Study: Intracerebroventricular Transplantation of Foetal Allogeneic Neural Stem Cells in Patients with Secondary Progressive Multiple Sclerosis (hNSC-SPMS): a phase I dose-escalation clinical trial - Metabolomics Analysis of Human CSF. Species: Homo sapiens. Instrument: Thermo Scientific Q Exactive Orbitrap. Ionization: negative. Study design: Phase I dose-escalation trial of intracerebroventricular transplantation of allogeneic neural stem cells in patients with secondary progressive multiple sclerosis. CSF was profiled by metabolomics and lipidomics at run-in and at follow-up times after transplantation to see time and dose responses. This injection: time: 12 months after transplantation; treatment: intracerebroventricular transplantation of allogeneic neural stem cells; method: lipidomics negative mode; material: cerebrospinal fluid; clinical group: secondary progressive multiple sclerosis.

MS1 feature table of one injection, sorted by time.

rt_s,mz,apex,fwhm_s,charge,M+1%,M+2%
141,527.0205,5.5e4,12,-,-,-
141,299.0507,4.1e4,6,-,-,-
141,431.0879,4.0e4,3,-,-,-
141,388.8664,3.9e4,4,-,-,-
141,302.0228,3.7e4,8,-,-,-
141,282.9851,3.6e4,5,-,-,-
141,539.0937,3.5e4,3,-,-,-
141,216.1235,2.6e4,8,-,-,-
142,583.0478,4.6e4,4,-,-,-
142,227.9862,3.8e4,3,-,-,-
142,822.1184,3.8e4,3,-,-,-
142,203.0289,3.3e4,5,-,-,-
142,204.0259,2.8e4,7,-,-,-
142,323.2204,6.5e4,3,-,-,-
142,655.0676,4.2e4,8,-,-,-
142,582.1046,3.9e4,3,-,-,-
142,430.0479,3.7e4,7,-,-,-
142,227.1652,3.6e4,13,-,-,-
142,192.1137,3.3e4,4,-,-,-
142,277.2171,2.8e4,2,-,-,-
143,389.2684,5.5e4,5,-,-,-
143,397.2449,4.7e4,3,-,-,-
143,284.1619,3.8e4,4,-,-,-
143,595.1216,3.6e4,4,-,-,-
143,254.8051,3.5e4,2,-,-,-
143,270.1846,2.3e4,2,-,-,-
143,371.1204,5.7e4,7,-,-,-
143,500.0736,2.2e4,2,-,-,-
144,655.4213,8.1e4,5,-,-,-
144,283.9947,5.4e4,16,-,-,-
144,203.0291,3.7e4,2,-,-,-
144,327.0944,3.7e4,5,-,-,-
144,225.1241,3.4e4,10,-,-,-
144,184.0972,3.3e4,7,-,-,-
144,144.0654,1.5e4,2,-,-,-
144,167.0897,4.2e4,8,-,-,-
145,165.1023,2.5e4,7,-,-,-
145,159.9460,1.0e5,6,-,-,-
145,397.0661,8.2e4,4,-,-,-
145,598.1304,8.1e4,6,-,-,-
145,202.0290,6.2e4,6,-,-,-
145,316.0576,5.5e4,6,-,-,-
145,507.0488,4.8e4,19,-,-,-
145,137.0263,3.8e4,5,-,-,-
146,317.0721,1.2e5,3,-,-,-
146,683.0925,8.4e4,6,-,-,-
146,473.2829,8.0e4,5,-,-,-
146,223.6808,7.6e4,5,-,-,-
146,375.2753,6.9e4,6,-,-,-
146,179.9055,5.8e4,5,-,-,-
146,573.0898,4.3e4,8,-,-,-
146,172.0969,3.3e4,8,-,-,-
147,480.3093,1.1e5,6,-,-,-
147,261.0418,9.7e4,15,-,-,-
147,664.0548,7.8e4,5,-,-,-
147,157.0860,4.7e4,129,-,-,-
147,451.0235,4.6e4,7,-,-,-
147,177.1023,4.5e4,5,-,-,-
148,418.9588,9.9e4,6,-,-,-
148,150.0662,8.4e4,57,-,-,-
148,540.3309,7.3e4,5,-,-,-
148,148.0757,6.7e4,15,-,-,-
148,659.0271,4.6e4,9,-,-,-
148,126.9037,2.2e4,5,-,-,-
148,463.0955,9.4e4,7,-,-,-
148,322.0509,8.8e4,9,-,-,-
148,259.1187,7.5e4,3,-,-,-
148,285.0649,6.3e4,8,-,-,-
148,325.1843,6.0e4,5,-,-,-
148,391.0197,6.0e4,5,-,-,-
148,217.0389,5.2e4,15,-,-,-
149,323.0475,8.2e4,11,-,-,-
149,269.1511,7.6e4,11,-,-,-
149,235.9737,6.3e4,10,-,-,-
149,212.1287,6.2e4,8,-,-,-
149,391.2969,5.2e4,6,-,-,-
149,473.2183,5.0e4,3,-,-,-
149,207.1132,4.0e4,4,-,-,-
149,161.0447,2.6e4,3,-,-,-
150,321.0624,9.4e4,14,-,-,-
150,494.0697,6.6e4,8,-,-,-
150,390.3127,4.4e4,2,-,-,-
150,130.0397,4.1e4,8,-,-,-
150,255.1345,3.4e4,3,-,-,-
150,228.1599,6.9e4,12,-,-,-
150,303.0033,5.8e4,3,-,-,-
150,147.0551,2.0e4,3,-,-,-
151,253.0749,7.9e4,2,-,-,-
151,170.1178,7.7e4,38,-,-,-
151,286.1666,4.8e4,2,-,-,-
151,222.1241,4.4e4,3,-,-,-
151,613.0755,1.1e5,3,-,-,-
151,224.6703,8.9e4,15,-,-,-
151,450.0614,8.9e4,8,-,-,-
151,369.3010,5.8e4,3,-,-,-
151,439.0692,5.6e4,2,-,-,-
151,182.0816,5.1e4,27,-,-,-
151,168.1020,5.1e4,15,-,-,-
151,467.2868,4.2e4,11,-,-,-
151,185.1176,3.5e4,5,-,-,-
152,525.0597,1.1e5,8,-,-,-
152,748.1462,7.8e4,2,-,-,-
154,243.0355,1.1e5,23,-,-,-
154,271.0130,1.0e5,13,-,-,-
155,359.0113,1.1e5,26,-,-,-
155,254.2203,1.0e5,10,-,-,-
155,436.2060,8.7e4,13,-,-,-
155,242.2208,7.1e4,16,-,-,-
155,358.9930,7.0e4,14,-,-,-
155,159.9746,6.8e4,21,-,-,-
156,709.0738,1.2e5,4,-,-,-
156,167.0437,1.2e5,12,-,-,-
156,222.9368,1.2e5,15,-,-,-
156,490.9981,8.1e4,9,-,-,-
156,157.0972,6.7e4,19,-,-,-
157,303.2333,7.6e4,4,-,-,-
157,735.0967,6.5e4,6,-,-,-
158,849.2204,1.2e5,8,-,-,-
158,494.0703,5.2e4,3,-,-,-
159,161.0447,4.4e4,5,-,-,-
159,375.2749,5.8e4,5,-,-,-
159,343.0368,5.7e4,7,-,-,-
160,477.2492,9.1e4,9,-,-,-
161,579.1795,9.7e4,4,-,-,-
161,274.9719,9.7e4,5,-,-,-
161,407.2651,9.6e4,13,-,-,-
161,209.1287,7.9e4,4,-,-,-
161,223.1448,7.6e4,15,-,-,-
161,267.2327,6.5e4,6,-,-,-
161,211.1083,3.4e4,3,-,-,-
161,333.1383,1.1e5,10,-,-,-
161,603.0570,9.4e4,7,-,-,-
161,397.3324,7.3e4,4,-,-,-
161,157.0860,4.8e4,6,-,-,-
162,269.1511,7.3e4,13,-,-,-
162,418.9600,6.9e4,7,-,-,-
162,148.0757,6.2e4,7,-,-,-
163,232.9242,1.1e5,10,-,-,-
163,185.1540,1.1e5,16,-,-,-
163,222.9336,1.0e5,10,-,-,-
163,421.0483,9.5e4,5,-,-,-
163,305.9636,8.2e4,20,-,-,-
163,803.1075,6.8e4,8,-,-,-
164,697.1653,1.0e5,9,-,-,-
164,225.3774,9.5e4,7,-,-,-
164,297.5815,9.3e4,4,-,-,-
164,224.6706,9.3e4,4,-,-,-
164,598.1308,8.9e4,6,-,-,-
164,371.1207,8.4e4,12,-,-,-
164,192.9805,4.4e4,7,-,-,-
165,433.0285,9.9e4,20,-,-,-
165,228.1600,6.4e4,9,-,-,-
165,137.0263,4.8e4,12,-,-,-
166,173.0243,4.9e4,7,-,-,-
167,677.1286,9.4e4,6,-,-,-
167,213.1492,5.2e4,12,-,-,-
168,1061.1828,1.2e5,10,-,-,-
168,461.3927,1.1e5,16,-,-,-
168,433.0678,8.3e4,7,-,-,-
168,253.2171,6.6e4,4,-,-,-
168,449.0783,1.2e5,5,-,-,-
168,154.0862,9.6e4,8,-,-,-
168,363.2525,8.7e4,4,-,-,-
168,302.0223,6.1e4,4,-,-,-
169,178.0978,6.1e4,13,-,-,-
169,139.0865,3.3e4,10,-,-,-
170,337.3117,8.3e4,4,-,-,-
170,167.0816,6.0e4,4,-,-,-
170,171.1017,4.6e4,4,-,-,-
170,579.1804,1.1e5,9,-,-,-
170,985.2068,1.1e5,7,-,-,-
170,179.0557,1.1e5,11,-,-,-
170,390.3129,9.3e4,31,-,-,-
170,417.0724,9.2e4,15,-,-,-
170,750.1461,7.0e4,3,-,-,-
172,181.0975,5.6e4,19,-,-,-
172,355.0327,8.9e4,10,-,-,-
173,146.9648,1.1e5,16,-,-,-
173,264.9836,8.7e4,17,-,-,-
173,226.9868,7.7e4,15,-,-,-
174,313.6582,1.2e5,6,-,-,-
174,208.9757,9.1e4,9,-,-,-
174,164.8175,8.2e4,16,-,-,-
175,179.9055,1.1e5,7,-,-,-
175,372.0522,9.1e4,9,-,-,-
175,168.0400,8.5e4,13,-,-,-
175,152.0049,4.7e4,11,-,-,-
176,1000.2579,9.7e4,4,-,-,-
176,358.0140,6.8e4,8,-,-,-
177,164.0820,7.4e4,8,-,-,-
177,148.0758,5.3e4,50,-,-,-
177,659.0269,9.0e4,5,1,62,-
177,299.0810,7.4e4,21,-,-,-
177,243.0533,5.2e4,9,-,-,-
178,822.1643,8.5e4,5,-,-,-
178,351.2518,7.1e4,5,-,-,-
178,159.9747,3.9e4,27,-,-,-
178,201.9374,3.6e4,3,-,-,-
178,729.1458,3.2e4,4,-,-,-
179,425.2769,6.7e4,4,-,-,-
